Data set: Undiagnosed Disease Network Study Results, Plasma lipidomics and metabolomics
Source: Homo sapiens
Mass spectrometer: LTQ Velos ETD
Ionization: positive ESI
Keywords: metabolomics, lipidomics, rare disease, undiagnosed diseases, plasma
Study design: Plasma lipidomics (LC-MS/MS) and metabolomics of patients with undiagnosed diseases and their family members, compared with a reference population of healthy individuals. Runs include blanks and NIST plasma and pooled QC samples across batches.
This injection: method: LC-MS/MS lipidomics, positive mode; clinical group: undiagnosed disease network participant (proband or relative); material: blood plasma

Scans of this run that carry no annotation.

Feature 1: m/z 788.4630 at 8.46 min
# ProductMz int
189.031 49
241.063 125
245.094 197
301.157 35
371.198 35
401.209 999
701.359 102

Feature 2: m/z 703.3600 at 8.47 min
# ProductMz int
101.060 22
189.032 221
190.035 70
241.063 269
242.067 150
243.068 34
245.094 470
246.098 264
247.100 68
301.157 32
302.160 28
401.210 679
402.213 999
403.215 410

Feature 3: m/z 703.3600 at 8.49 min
# ProductMz int
188.983 31
241.034 32
245.053 50
246.076 24
371.179 23
372.178 27
401.313 808
402.161 999
403.091 136
646.267 76

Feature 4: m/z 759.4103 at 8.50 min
# ProductMz int
189.032 34
241.062 93
245.094 164
301.155 30
371.198 37
401.209 999
701.358 140

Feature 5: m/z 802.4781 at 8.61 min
# ProductMz int
102.128 999
283.262 20
401.209 23
639.254 23
709.294 358
739.305 97

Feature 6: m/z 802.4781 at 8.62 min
# ProductMz int
283.296 42
701.319 999
709.306 406
710.382 135
712.325 30
717.174 135
739.287 868
740.307 404
742.373 126
743.303 95
766.342 31
770.534 42
784.325 109
785.574 162

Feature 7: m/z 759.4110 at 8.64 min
# ProductMz int
189.030 34
241.062 109
245.094 196
301.158 26
345.146 23
371.200 41
401.209 999
701.359 170

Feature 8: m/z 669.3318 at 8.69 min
# ProductMz int
181.026 186
227.048 33
245.094 81
283.110 117
313.121 316
339.173 30
369.183 999
370.187 36
383.199 34
501.145 40
557.208 555
613.270 977
614.276 56
669.332 456

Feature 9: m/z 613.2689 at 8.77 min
# ProductMz int
181.026 80
189.032 49
227.047 53
239.048 21
245.094 88
257.058 23
283.110 137
297.126 28
313.120 999
327.137 32
369.183 309
501.145 86
557.208 838
613.270 389

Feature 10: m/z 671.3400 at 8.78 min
# ProductMz int
181.026 242
283.110 98
313.121 246
314.124 225
369.183 627
370.187 900
371.189 298
557.208 145
558.211 553
559.213 321
613.269 114
614.273 999
615.277 699
671.338 397

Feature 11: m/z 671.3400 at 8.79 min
# ProductMz int
369.214 47
370.205 57
558.232 69
613.574 206
614.317 999
615.159 255

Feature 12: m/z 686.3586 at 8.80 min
# ProductMz int
93.863 498
133.086 999
137.015 544
356.072 649
432.293 548
449.397 589

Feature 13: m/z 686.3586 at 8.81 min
# ProductMz int
299.135 54
390.895 53
430.941 49
459.296 77
481.451 46
496.295 70
569.526 50
592.547 56
605.599 62
626.274 79
628.356 126
651.349 133
668.417 276
669.457 999

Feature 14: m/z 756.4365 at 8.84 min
# ProductMz int
181.026 48
245.094 29
283.109 58
313.120 182
339.173 23
369.183 508
383.201 23
557.207 420
613.270 999
669.332 646

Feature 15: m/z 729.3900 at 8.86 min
# ProductMz int
437.818 22
599.412 25
614.281 134
626.062 40
644.205 54
669.365 166
670.345 999
671.396 182
679.217 26
685.533 32
699.158 35
699.805 45
711.358 130
712.494 27

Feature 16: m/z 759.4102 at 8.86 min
# ProductMz int
127.016 173
184.073 730
197.057 61
227.068 701
241.062 79
245.094 177
363.174 185
401.209 999
419.232 79
575.350 538
615.279 61
672.338 64
691.305 88
701.355 340

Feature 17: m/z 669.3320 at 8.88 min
# ProductMz int
181.026 182
189.031 31
227.047 35
245.094 76
283.110 111
313.120 309
339.172 26
353.188 26
369.183 999
383.199 36
501.145 39
557.207 537
613.270 913
669.332 418

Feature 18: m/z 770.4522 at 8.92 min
# ProductMz int
102.128 999
184.073 32
607.228 48
625.236 32
677.268 212
707.282 25

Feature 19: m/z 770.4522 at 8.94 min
# ProductMz int
655.833 563
669.349 381
677.219 278
681.474 233
683.514 429
685.242 749
689.471 288
707.157 680
710.380 915
712.502 489
734.722 236
738.625 236
752.539 999
753.530 563

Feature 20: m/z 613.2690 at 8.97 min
# ProductMz int
181.026 82
189.031 51
227.047 53
239.048 23
245.094 80
257.058 28
283.110 129
297.126 27
313.120 999
327.136 30
369.183 320
501.144 85
557.207 846
613.270 409

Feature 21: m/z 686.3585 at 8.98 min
# ProductMz int
133.086 999
189.175 291
213.153 295
250.270 376
255.230 444
301.210 377
332.407 562
454.196 286
651.966 317
660.317 288

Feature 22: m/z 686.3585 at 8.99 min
# ProductMz int
343.258 36
431.103 58
459.211 35
546.316 34
569.315 34
581.385 31
601.074 47
626.257 41
627.382 33
628.374 62
648.317 31
651.382 50
668.161 121
669.372 999

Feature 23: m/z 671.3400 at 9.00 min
# ProductMz int
181.026 186
245.094 60
283.109 65
313.120 189
314.123 191
315.126 87
369.182 454
370.186 709
371.189 408
557.207 64
558.210 350
559.212 436
614.272 529
615.276 999

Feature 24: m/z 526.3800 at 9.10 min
# ProductMz int
183.978 330
184.963 107
185.996 56
506.434 44
507.327 701
508.300 999

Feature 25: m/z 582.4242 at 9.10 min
# ProductMz int
104.107 116
143.979 32
283.263 999
295.195 98
318.298 39
326.389 78
387.772 32
397.967 35
442.137 30
450.977 29
499.971 33
534.587 34
563.084 31

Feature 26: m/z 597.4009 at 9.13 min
# ProductMz int
219.175 999

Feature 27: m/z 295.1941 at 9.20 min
# ProductMz int
123.047 74
137.025 65
140.076 177
177.020 80
180.166 218
182.158 149
194.201 125
195.196 281
207.099 88
235.161 127
259.284 80
276.165 61
277.301 999
278.160 110

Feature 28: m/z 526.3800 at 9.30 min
# ProductMz int
184.014 154
184.984 75
186.001 47
327.163 36
465.295 77
506.480 29
507.363 112
508.338 999
509.372 55

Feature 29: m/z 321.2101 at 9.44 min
# ProductMz int
109.949 89
126.906 99
191.213 92
193.206 95
196.143 97
203.143 83
219.008 183
243.171 95
261.155 365
275.204 167
279.336 211
285.311 147
303.352 999
304.209 118

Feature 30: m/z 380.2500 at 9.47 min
# ProductMz int
98.975 33
320.227 254
321.210 999
322.214 25
338.237 63
339.221 75
380.248 306

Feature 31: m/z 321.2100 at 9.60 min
# ProductMz int
149.021 99
165.083 64
177.157 102
185.082 40
193.178 104
195.237 275
201.108 40
244.275 70
257.239 183
265.201 43
271.968 91
293.210 117
303.229 999
304.059 180

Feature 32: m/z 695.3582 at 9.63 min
# ProductMz int
414.138 271
457.230 311
469.338 298
563.307 213
565.215 449
610.244 242
621.185 245
635.308 310
637.284 691
659.363 597
676.315 539
677.406 999
678.354 386
686.687 250

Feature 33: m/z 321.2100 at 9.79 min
# ProductMz int
132.913 100
149.026 122
195.054 142
210.993 189
236.115 94
247.203 226
261.183 123
265.116 137
277.279 156
285.060 148
302.331 168
303.214 999
304.237 165
312.253 101

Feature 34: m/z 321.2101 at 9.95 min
# ProductMz int
89.093 61
113.080 59
120.962 60
148.902 67
177.088 99
191.122 61
194.981 173
210.940 85
219.273 92
262.099 141
263.008 123
275.187 205
303.263 999
304.198 135

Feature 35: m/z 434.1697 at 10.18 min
# ProductMz int
151.139 74
192.132 58
237.009 305
320.941 134
335.216 56
348.978 100
376.157 62
385.059 999
389.881 111
391.340 84
415.312 445
416.362 777
417.207 563
425.329 53

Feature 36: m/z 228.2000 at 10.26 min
# ProductMz int
97.045 32
109.004 33
151.093 30
175.094 338
193.142 937
211.174 999

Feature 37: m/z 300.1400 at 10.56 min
# ProductMz int
99.132 57
155.165 57
167.126 42
181.170 38
212.260 38
226.202 38
240.013 239
240.957 139
254.175 73
256.083 38
268.212 40
272.253 82
282.179 999
283.184 583

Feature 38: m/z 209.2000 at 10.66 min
# ProductMz int
121.106 23
133.039 87
139.069 235
148.967 639
153.148 47
164.099 54
167.063 319
176.925 30
189.950 79
191.066 999

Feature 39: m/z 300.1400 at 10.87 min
# ProductMz int
168.054 98
195.174 112
211.067 106
214.958 94
224.135 98
230.217 84
240.221 294
241.060 147
241.981 135
254.274 87
254.984 149
272.323 214
282.203 761
283.173 999

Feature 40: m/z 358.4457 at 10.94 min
# ProductMz int
138.032 202
240.267 105
257.063 138
266.294 165
274.066 155
282.290 174
284.341 322
297.796 184
300.720 110
309.995 106
316.149 132
326.274 182
340.193 999
341.202 570

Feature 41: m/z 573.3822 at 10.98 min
# ProductMz int
295.227 345
301.348 212
373.283 86
447.172 92
485.318 192
496.942 140
510.310 120
515.284 334
537.297 206
538.542 135
554.698 246
555.397 999
556.382 360
564.233 429

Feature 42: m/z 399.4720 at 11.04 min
# ProductMz int
199.085 130
255.152 108
273.304 35
296.337 51
299.145 999
300.221 31
310.291 33
311.256 117
341.280 81
353.413 44
367.243 40
376.376 56
381.319 200
382.369 50

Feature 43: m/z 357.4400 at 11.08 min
# ProductMz int
137.037 233
197.042 238
223.042 231
230.119 234
265.160 314
269.098 367
283.195 585
296.252 256
297.206 488
311.195 298
325.103 563
338.298 337
339.206 999
354.359 219

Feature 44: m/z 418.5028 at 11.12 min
# ProductMz int
98.975 28
357.438 76
376.456 999
377.459 745

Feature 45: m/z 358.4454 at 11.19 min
# ProductMz int
171.099 122
205.054 300
268.176 118
281.218 126
282.790 124
284.195 467
288.955 115
298.181 223
307.183 184
310.231 159
323.164 128
334.858 158
340.181 999
341.378 372

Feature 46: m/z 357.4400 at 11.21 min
# ProductMz int
356.182 30
356.433 130
357.148 96
357.247 6
357.286 7
357.306 5
357.369 5
357.439 999

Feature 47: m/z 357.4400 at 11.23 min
# ProductMz int
136.983 302
197.099 146
209.043 309
251.118 119
265.085 483
269.116 154
283.150 420
296.227 168
297.089 216
298.309 131
299.202 192
311.248 119
339.143 999
340.179 196

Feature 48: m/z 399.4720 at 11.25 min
# ProductMz int
199.025 250
255.095 92
267.082 33
296.298 38
299.102 999
300.217 29
311.230 181
325.237 28
339.252 62
341.240 110
353.328 47
358.371 245
381.189 178
382.253 38

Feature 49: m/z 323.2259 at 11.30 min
# ProductMz int
169.151 96
191.198 104
209.104 121
223.033 176
235.170 181
237.204 106
249.071 130
263.311 228
273.250 90
277.152 110
287.359 134
291.272 191
305.261 999
306.199 85

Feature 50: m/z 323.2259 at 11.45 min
# ProductMz int
168.117 276
169.202 103
177.113 115
191.225 101
211.198 101
223.126 157
235.194 105
239.008 130
263.140 188
265.142 295
291.169 105
304.266 142
305.158 999
306.215 120

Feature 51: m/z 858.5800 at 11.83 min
# ProductMz int
728.477 182
744.494 154
764.490 203
773.335 999
774.295 233
795.462 154
798.464 497
801.158 261
802.499 792
814.317 183
816.223 151
822.403 168
840.642 737
841.404 177

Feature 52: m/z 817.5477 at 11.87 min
# ProductMz int
219.187 107
576.178 982
630.928 36
632.223 999
688.195 168
800.571 94

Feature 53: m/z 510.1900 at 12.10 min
# ProductMz int
236.976 161
237.982 61
238.964 174
312.993 23
460.186 47
461.037 999
492.346 46
493.306 31

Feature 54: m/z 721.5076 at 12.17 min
# ProductMz int
183.989 378
520.353 240
636.201 606
637.112 340
645.540 222
661.397 872
662.919 448
663.595 999
677.554 377
679.607 394
702.690 316
703.477 924
704.442 707
705.358 251

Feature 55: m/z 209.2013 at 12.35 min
# ProductMz int
100.121 67
113.089 57
121.021 76
135.135 29
136.168 28
148.999 713
149.899 106
153.126 138
162.883 21
166.975 476
177.110 64
182.169 375
191.094 999

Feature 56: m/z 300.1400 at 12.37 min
# ProductMz int
212.161 103
215.116 108
217.789 116
226.237 68
240.008 99
240.994 220
243.203 67
244.271 356
254.201 87
258.083 75
258.881 117
270.216 74
282.276 850
283.171 999

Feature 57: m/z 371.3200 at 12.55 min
# ProductMz int
110.920 70
128.922 387
146.897 276
177.065 21
240.984 274
259.088 999
268.106 27
353.202 79
354.207 22
355.026 24

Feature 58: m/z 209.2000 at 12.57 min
# ProductMz int
108.982 42
113.027 41
121.035 42
124.092 22
135.143 102
148.989 764
153.191 87
163.112 45
166.962 287
173.189 77
181.124 138
182.113 180
190.993 999
192.184 63

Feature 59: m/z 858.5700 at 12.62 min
# ProductMz int
398.750 350
598.459 226
646.572 233
723.271 315
761.400 395
773.373 768
774.439 273
798.535 999
799.837 385
800.596 267
801.601 349
840.590 664
841.505 314
848.953 282

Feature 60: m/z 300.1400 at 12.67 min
# ProductMz int
166.148 90
193.090 70
195.093 90
212.154 102
214.849 75
240.127 189
241.069 396
256.215 183
258.127 99
263.947 75
265.178 108
268.241 216
282.183 640
283.197 999

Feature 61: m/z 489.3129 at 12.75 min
# ProductMz int
123.042 25
137.056 23
197.079 31
209.079 31
255.119 29
269.135 23
283.114 33
317.106 46
321.125 191
329.154 26
371.158 20
377.188 999
433.250 261
471.419 27

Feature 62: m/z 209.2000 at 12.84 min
# ProductMz int
94.973 26
109.134 37
123.024 47
125.034 21
135.148 47
137.069 44
138.996 158
149.037 448
149.950 22
150.871 57
153.115 53
166.916 593
182.179 342
190.923 999

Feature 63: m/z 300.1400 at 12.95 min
# ProductMz int
123.999 82
166.165 66
168.070 87
169.195 98
187.944 62
197.105 46
199.014 141
199.826 62
215.031 121
258.185 248
268.076 133
272.341 91
282.211 999
283.230 893

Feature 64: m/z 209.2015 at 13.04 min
# ProductMz int
99.095 30
100.134 136
112.986 41
120.958 32
139.092 229
148.948 828
150.169 119
151.049 86
153.192 79
167.015 214
177.049 90
183.062 28
191.079 999
192.205 49

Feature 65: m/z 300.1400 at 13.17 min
# ProductMz int
72.091 124
100.070 95
114.020 72
168.075 117
186.177 130
200.074 101
212.170 138
214.757 161
237.058 112
240.139 126
265.241 128
268.306 94
282.274 999
283.218 672

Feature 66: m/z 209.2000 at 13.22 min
# ProductMz int
100.108 67
139.062 126
148.978 395
151.118 67
166.903 297
167.813 57
181.164 28
182.230 180
191.071 999
192.073 45
193.250 24

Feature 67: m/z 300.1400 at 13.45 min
# ProductMz int
113.078 49
152.037 53
183.085 48
184.104 50
215.040 81
240.253 120
241.144 56
242.119 85
257.976 47
259.013 79
265.102 59
282.235 765
283.131 999
284.099 57

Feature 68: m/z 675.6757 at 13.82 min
# ProductMz int
125.000 26
184.074 999
185.077 301
186.078 125

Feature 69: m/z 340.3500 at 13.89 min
# ProductMz int
203.950 152
239.256 112
242.242 109
257.969 230
262.845 109
305.312 721
322.320 142
323.322 999

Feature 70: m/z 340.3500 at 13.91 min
# ProductMz int
150.078 24
199.249 22
228.178 22
242.239 22
256.314 33
269.269 24
270.237 24
284.230 30
303.245 33
304.292 60
305.254 466
322.237 125
323.255 999

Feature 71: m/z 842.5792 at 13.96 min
# ProductMz int
361.897 259
495.320 267
521.577 209
676.353 476
681.512 219
695.738 353
724.284 271
737.349 237
782.451 280
783.550 730
784.518 690
785.508 262
806.388 999
824.594 816

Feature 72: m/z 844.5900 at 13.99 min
# ProductMz int
264.260 999
502.491 624
520.552 547
555.380 308
562.442 233
626.299 389
758.804 656
759.579 338
781.813 321
785.456 585
788.268 901
825.816 281
826.719 955
827.533 625

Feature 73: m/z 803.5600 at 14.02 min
# ProductMz int
202.979 72
204.016 44
219.063 999
220.055 784
221.039 187
730.206 86
784.767 51
785.672 111
786.457 272

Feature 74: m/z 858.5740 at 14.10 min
# ProductMz int
219.145 356
422.039 221
482.139 278
599.005 214
640.101 872
673.433 613
756.818 246
771.371 290
773.250 746
785.468 214
798.256 368
822.326 450
840.293 999
841.334 785

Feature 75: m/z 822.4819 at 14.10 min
# ProductMz int
100.081 8
140.966 8
184.073 118
219.172 8
330.104 23
371.093 8
386.143 20
437.038 8
548.272 41
552.134 9
604.322 53
756.592 8
766.438 130
822.485 999

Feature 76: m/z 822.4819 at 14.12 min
# ProductMz int
184.131 104
431.401 149
560.266 90
604.329 649
737.146 331
762.333 167
763.317 104
764.551 136
766.374 999
778.268 156
779.417 93
803.031 99
804.616 790
805.611 166

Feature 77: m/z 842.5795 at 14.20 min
# ProductMz int
475.386 270
481.283 239
522.405 236
734.120 241
754.625 268
757.374 999
758.021 392
775.379 240
782.404 366
784.579 228
785.360 271
808.487 220
824.652 394
833.798 236

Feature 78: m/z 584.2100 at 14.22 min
# ProductMz int
236.978 213
237.980 84
238.954 146
311.074 21
312.988 23
371.039 24
372.999 48
533.320 21
534.971 999

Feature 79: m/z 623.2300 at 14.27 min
# ProductMz int
157.053 104
158.979 116
171.141 133
173.100 102
183.086 132
185.006 120
239.129 129
253.099 105
313.257 999
367.313 139
565.616 112
567.327 327
604.861 101
605.573 232

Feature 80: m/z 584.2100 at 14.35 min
# ProductMz int
237.079 999
238.080 319
239.076 551
311.099 50
312.098 29
313.095 67

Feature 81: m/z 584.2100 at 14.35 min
# ProductMz int
237.004 199
238.028 87
239.028 163
371.106 40
373.091 44
533.494 29
535.015 999
567.443 36

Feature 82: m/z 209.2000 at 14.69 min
# ProductMz int
93.009 53
100.091 134
103.000 43
126.089 31
139.137 229
149.035 575
149.865 31
152.074 41
153.090 105
167.082 366
181.172 58
182.081 248
191.032 999
192.211 57

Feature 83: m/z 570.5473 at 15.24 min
# ProductMz int
122.972 56
134.938 113
136.930 49
207.171 44
225.092 405
254.116 236
271.236 62
272.192 999
328.222 144
371.119 183
496.450 150
512.165 42
552.453 61
553.336 185

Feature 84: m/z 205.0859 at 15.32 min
# ProductMz int
163.112 247
205.087 999

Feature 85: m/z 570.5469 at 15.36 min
# ProductMz int
122.987 54
134.970 119
149.063 51
151.081 46
207.165 45
225.133 439
254.280 245
271.214 77
272.264 999
328.306 142
371.227 69
496.436 139
553.392 62
570.539 428

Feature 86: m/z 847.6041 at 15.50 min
# ProductMz int
183.945 153
209.230 141
438.815 140
553.064 159
758.125 265
762.350 275
763.261 287
784.259 144
787.483 380
788.555 232
789.356 141
803.052 183
829.643 999
836.117 163

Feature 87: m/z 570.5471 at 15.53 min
# ProductMz int
123.039 66
135.018 112
137.036 51
149.181 55
207.194 43
225.163 510
254.304 207
272.285 999
328.321 145
371.243 66
496.495 124
514.300 100
552.560 40
553.454 76

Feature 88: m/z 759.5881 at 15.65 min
# ProductMz int
184.000 999
281.221 199
504.128 344
629.487 299
633.445 375
671.495 199
673.547 201
699.504 495
700.376 781
701.525 375
723.459 240
728.579 254
741.330 727
742.305 614

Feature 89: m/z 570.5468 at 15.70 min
# ProductMz int
120.996 40
123.106 51
135.028 87
137.011 52
149.096 57
151.036 37
207.107 50
225.134 466
254.229 218
271.332 74
272.240 999
328.284 150
496.469 118
514.354 83

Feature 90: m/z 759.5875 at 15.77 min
# ProductMz int
183.968 999
280.963 316
429.119 265
504.059 207
570.647 214
573.564 212
574.545 332
672.629 222
698.850 219
699.564 275
700.502 299
701.442 652
741.620 794
742.446 489

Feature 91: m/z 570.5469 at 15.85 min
# ProductMz int
121.001 48
123.042 45
134.978 98
137.109 47
149.146 53
151.102 42
163.015 46
207.240 39
225.128 493
254.226 212
271.251 96
272.230 999
328.302 127
496.447 105
